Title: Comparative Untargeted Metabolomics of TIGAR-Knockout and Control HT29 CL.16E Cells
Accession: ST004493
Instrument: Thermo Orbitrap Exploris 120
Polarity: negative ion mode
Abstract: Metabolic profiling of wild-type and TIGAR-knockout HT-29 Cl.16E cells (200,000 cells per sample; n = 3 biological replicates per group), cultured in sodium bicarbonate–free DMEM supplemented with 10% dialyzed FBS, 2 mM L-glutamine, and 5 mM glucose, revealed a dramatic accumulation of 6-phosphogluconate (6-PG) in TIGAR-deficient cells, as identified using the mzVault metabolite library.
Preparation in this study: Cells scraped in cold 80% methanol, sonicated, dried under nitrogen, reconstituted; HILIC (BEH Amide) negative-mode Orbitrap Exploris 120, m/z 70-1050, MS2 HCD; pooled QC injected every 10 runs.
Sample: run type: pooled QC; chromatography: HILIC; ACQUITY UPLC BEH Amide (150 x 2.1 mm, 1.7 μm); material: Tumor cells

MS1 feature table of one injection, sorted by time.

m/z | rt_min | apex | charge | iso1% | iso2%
93.0207 | 0.05 | 4.2e5 | - | - | -
120.0316 | 0.07 | 9.9e5 | - | - | -
93.0207 | 0.07 | 5.0e5 | - | - | -
93.0205 | 0.13 | 4.4e5 | - | - | -
119.0170 | 0.14 | 3.1e6 | - | - | -
121.0303 | 0.15 | 6.3e5 | - | - | -
120.0316 | 0.16 | 1.0e6 | - | - | -
93.0206 | 0.16 | 5.2e5 | - | - | -
85.0295 | 0.17 | 6.7e5 | - | - | -
116.9286 | 0.19 | 2.3e6 | - | - | -
85.0295 | 0.22 | 6.1e5 | - | - | -
120.0316 | 0.23 | 1.1e6 | - | - | -
93.0206 | 0.23 | 5.7e5 | - | - | -
116.9286 | 0.25 | 2.4e6 | - | - | -
120.0316 | 0.28 | 9.0e5 | - | - | -
85.9995 | 0.28 | 5.8e5 | - | - | -
116.9286 | 0.29 | 2.3e6 | - | - | -
120.0316 | 0.31 | 1.1e6 | - | - | -
93.0207 | 0.31 | 5.1e5 | - | - | -
116.9285 | 0.34 | 2.2e6 | - | - | -
120.0316 | 0.34 | 1.2e6 | - | - | -
95.9801 | 0.34 | 6.7e5 | - | - | -
95.9801 | 0.36 | 6.0e5 | - | - | -
119.0170 | 0.42 | 2.9e6 | - | - | -
120.0316 | 0.42 | 1.1e6 | - | - | -
93.0207 | 0.42 | 6.3e5 | - | - | -
116.9286 | 0.43 | 2.3e6 | - | - | -
120.0316 | 0.51 | 1.2e6 | - | - | -
93.0207 | 0.51 | 6.4e5 | - | - | -
116.9286 | 0.51 | 2.2e6 | - | - | -
95.9801 | 0.51 | 6.0e5 | - | - | -
119.0170 | 0.52 | 2.8e6 | - | - | -
287.1428 | 0.53 | 6.0e5 | 2 | 29 | -
272.1197 | 0.53 | 5.5e5 | 2 | 31 | -
280.1351 | 0.53 | 4.5e5 | 2 | 22 | -
547.2616 | 0.54 | 1.3e6 | 1 | 26 | -
259.1115 | 0.54 | 5.7e5 | 2 | 21 | -
274.1249 | 0.54 | 5.3e5 | 2 | 39 | -
281.0595 | 0.54 | 5.6e5 | 2 | 28 | -
116.9285 | 0.55 | 2.0e6 | - | - | -
332.1740 | 0.55 | 1.7e6 | - | - | -
475.0448 | 0.55 | 9.0e5 | - | - | -
85.9996 | 0.55 | 7.2e5 | - | - | -
249.0773 | 0.56 | 5.4e5 | 2 | 34 | -
234.0643 | 0.56 | 4.6e5 | - | - | -
241.5739 | 0.56 | 4.4e5 | - | - | -
523.1851 | 0.56 | 1.1e6 | 1 | 35 | -
462.2051 | 0.57 | 1.1e6 | - | - | -
506.0145 | 0.57 | 5.9e5 | - | - | -
105.9894 | 0.57 | 3.1e6 | - | - | -
534.2623 | 0.57 | 1.6e6 | - | - | -
557.2648 | 0.57 | 1.5e6 | 1 | 47 | -
478.2001 | 0.57 | 1.2e6 | - | - | -
349.2413 | 0.57 | 1.2e6 | - | - | -
347.2254 | 0.57 | 1.1e6 | - | - | -
381.2461 | 0.57 | 1.0e6 | - | - | -
573.2086 | 0.57 | 8.6e5 | - | - | -
217.9764 | 0.57 | 7.5e5 | - | - | -
535.2838 | 0.57 | 7.4e5 | - | - | -
433.2145 | 0.57 | 6.7e5 | - | - | -
692.1220 | 0.57 | 5.7e5 | - | - | -
333.1723 | 0.57 | 5.6e5 | - | - | -
226.9946 | 0.57 | 4.0e5 | - | - | -
661.4389 | 0.58 | 3.0e6 | 1 | 51 | -
307.1949 | 0.58 | 2.8e6 | - | - | -
739.4376 | 0.58 | 2.1e6 | 1 | 38 | -
87.0034 | 0.58 | 2.0e6 | - | - | -
531.3031 | 0.58 | 1.9e6 | - | - | -
100.9461 | 0.58 | 1.9e6 | - | - | -
279.1635 | 0.58 | 1.6e6 | - | - | -
459.2299 | 0.58 | 1.6e6 | - | - | -
395.2466 | 0.58 | 1.5e6 | - | - | -
351.2202 | 0.58 | 1.5e6 | - | - | -
317.1397 | 0.58 | 1.3e6 | - | - | -
731.4596 | 0.58 | 1.3e6 | 1 | 46 | -
468.3035 | 0.58 | 1.3e6 | - | - | -
184.9842 | 0.58 | 1.1e6 | - | - | -
294.0654 | 0.58 | 8.5e5 | - | - | -
458.2576 | 0.58 | 8.2e5 | - | - | -
96.9585 | 0.58 | 7.7e5 | - | - | -
231.9921 | 0.58 | 5.5e5 | - | - | -
353.2148 | 0.58 | 3.5e6 | 1 | 21 | -
665.3549 | 0.58 | 2.7e6 | 1 | 43 | -
425.2574 | 0.58 | 1.9e6 | - | - | -
441.2526 | 0.58 | 1.6e6 | - | - | -
785.4593 | 0.58 | 1.6e6 | 1 | 78 | -
367.2307 | 0.58 | 1.5e6 | - | - | -
813.4886 | 0.58 | 1.3e6 | - | - | -
277.1446 | 0.58 | 1.2e6 | - | - | -
367.2155 | 0.58 | 1.2e6 | - | - | -
559.3347 | 0.58 | 1.1e6 | - | - | -
162.9824 | 0.58 | 1.1e6 | - | - | -
197.0205 | 0.58 | 1.1e6 | - | - | -
430.0238 | 0.58 | 1.1e6 | - | - | -
305.1404 | 0.58 | 1.0e6 | - | - | -
96.9603 | 0.58 | 9.4e5 | - | - | -
237.1169 | 0.58 | 8.8e5 | - | - | -
84.9906 | 0.58 | 8.4e5 | - | - | -
457.2506 | 0.58 | 7.9e5 | - | - | -
209.0853 | 0.58 | 7.4e5 | - | - | -
439.2728 | 0.58 | 6.2e5 | - | - | -
323.1896 | 0.58 | 6.1e5 | - | - | -
79.9562 | 0.58 | 6.1e5 | - | - | -
172.9914 | 0.59 | 2.8e6 | - | - | -
481.2990 | 0.59 | 2.4e6 | 1 | 25 | -
799.4747 | 0.59 | 2.3e6 | 1 | 75 | -
651.3754 | 0.59 | 2.3e6 | - | - | -
591.3400 | 0.59 | 1.6e6 | - | - | -
403.1943 | 0.59 | 1.5e6 | - | - | -
665.3904 | 0.59 | 1.4e6 | - | - | -
349.2042 | 0.59 | 1.0e6 | - | - | -
577.3241 | 0.59 | 9.8e5 | - | - | -
85.0295 | 0.59 | 9.7e5 | - | - | -
211.0361 | 0.59 | 8.1e5 | - | - | -
81.2967 | 0.59 | 7.6e5 | - | - | -
521.2667 | 0.59 | 4.7e5 | - | - | -
637.3600 | 0.59 | 2.8e6 | 1 | 36 | -
337.1848 | 0.59 | 2.5e6 | - | - | -
475.2623 | 0.59 | 2.3e6 | 1 | 32 | -
118.9926 | 0.59 | 2.1e6 | - | - | -
249.1496 | 0.59 | 1.9e6 | - | - | -
385.0382 | 0.59 | 1.4e6 | - | - | -
623.3445 | 0.59 | 1.3e6 | - | - | -
469.2835 | 0.59 | 1.2e6 | - | - | -
485.2809 | 0.59 | 1.2e6 | - | - | -
379.1920 | 0.59 | 1.1e6 | - | - | -
651.3408 | 0.59 | 1.0e6 | - | - | -
197.0280 | 0.59 | 8.4e5 | - | - | -
463.2884 | 0.59 | 7.7e5 | - | - | -
203.0739 | 0.59 | 7.1e5 | - | - | -
79.9575 | 0.59 | 6.1e5 | - | - | -
135.9710 | 0.59 | 4.8e5 | - | - | -
309.1532 | 0.60 | 2.8e6 | - | - | -
461.0295 | 0.60 | 2.3e6 | 1 | 40 | -
120.0316 | 0.60 | 2.3e6 | - | - | -
183.0128 | 0.60 | 2.1e6 | - | - | -
269.1218 | 0.60 | 2.1e6 | - | - | -
188.9054 | 0.60 | 1.7e6 | - | - | -
182.0095 | 0.60 | 1.6e6 | - | - | -
213.9639 | 0.60 | 1.4e6 | - | - | -
439.1887 | 0.60 | 7.3e5 | - | - | -
613.3214 | 0.60 | 6.8e5 | - | - | -
77.7927 | 0.60 | 6.1e5 | - | - | -
82.9539 | 0.61 | 2.9e6 | - | - | -
226.8303 | 0.61 | 2.5e6 | - | - | -
283.1104 | 0.61 | 2.4e6 | - | - | -
283.1374 | 0.61 | 1.8e6 | - | - | -
262.0957 | 0.61 | 1.1e6 | - | - | -
303.2000 | 0.61 | 1.1e6 | - | - | -
341.1792 | 0.61 | 1.1e6 | - | - | -
351.1606 | 0.61 | 1.0e6 | - | - | -
365.1760 | 0.61 | 9.7e5 | - | - | -
355.1944 | 0.61 | 8.1e5 | - | - | -
659.3417 | 0.61 | 7.7e5 | - | - | -
653.3011 | 0.61 | 2.2e6 | 1 | 43 | -
93.0207 | 0.61 | 1.2e6 | - | - | -
236.0962 | 0.61 | 8.7e5 | - | - | -
184.0018 | 0.61 | 5.9e5 | - | - | -
275.1687 | 0.62 | 3.1e6 | - | - | -
242.0129 | 0.62 | 2.5e6 | - | - | -
295.1376 | 0.62 | 1.3e6 | - | - | -
385.0747 | 0.62 | 8.3e5 | - | - | -
369.0434 | 0.62 | 6.8e5 | - | - | -
524.2421 | 0.62 | 6.4e5 | - | - | -
181.0506 | 0.62 | 2.9e6 | - | - | -
116.9286 | 0.62 | 1.6e6 | - | - | -
234.0643 | 0.62 | 1.2e6 | - | - | -
511.1827 | 0.62 | 1.0e6 | - | - | -
242.0699 | 0.62 | 5.5e5 | - | - | -
215.8376 | 0.62 | 5.4e5 | - | - | -
250.1449 | 0.62 | 5.0e5 | - | - | -
277.1842 | 0.62 | 4.8e5 | - | - | -
157.0507 | 0.62 | 4.3e5 | - | - | -
535.1235 | 0.62 | 4.1e5 | - | - | -
84.9512 | 0.63 | 3.4e6 | - | - | -
249.0773 | 0.63 | 2.8e6 | 2 | 33 | -
80.9652 | 0.63 | 2.6e6 | - | - | -
225.0452 | 0.63 | 1.6e6 | - | - | -
483.1511 | 0.63 | 1.5e6 | - | - | -
273.1346 | 0.63 | 8.5e5 | - | - | -
519.1490 | 0.63 | 8.3e5 | - | - | -
327.1638 | 0.63 | 7.0e5 | - | - | -
367.0640 | 0.63 | 7.0e5 | - | - | -
135.0425 | 0.63 | 4.9e5 | - | - | -
172.9578 | 0.63 | 4.5e5 | - | - | -
397.0381 | 0.63 | 3.9e5 | - | - | -
390.2677 | 0.63 | 9.1e5 | - | - | -
240.0562 | 0.63 | 8.6e5 | - | - | -
388.2521 | 0.63 | 7.1e5 | - | - | -
166.0146 | 0.63 | 5.5e5 | - | - | -
362.2366 | 0.63 | 4.5e5 | - | - | -
199.0070 | 0.63 | 4.4e5 | - | - | -
793.5008 | 0.64 | 1.4e6 | 1 | 45 | -
817.5021 | 0.64 | 6.0e5 | - | - | -
791.4867 | 0.64 | 2.4e6 | 1 | 48 | -
196.0251 | 0.64 | 4.5e5 | - | - | -
316.7392 | 0.65 | 4.8e5 | - | - | -
155.9774 | 0.65 | 4.6e5 | - | - | -
227.9972 | 0.66 | 1.8e6 | 1 | 11 | -
773.5336 | 0.66 | 1.5e6 | 1 | 47 | 14
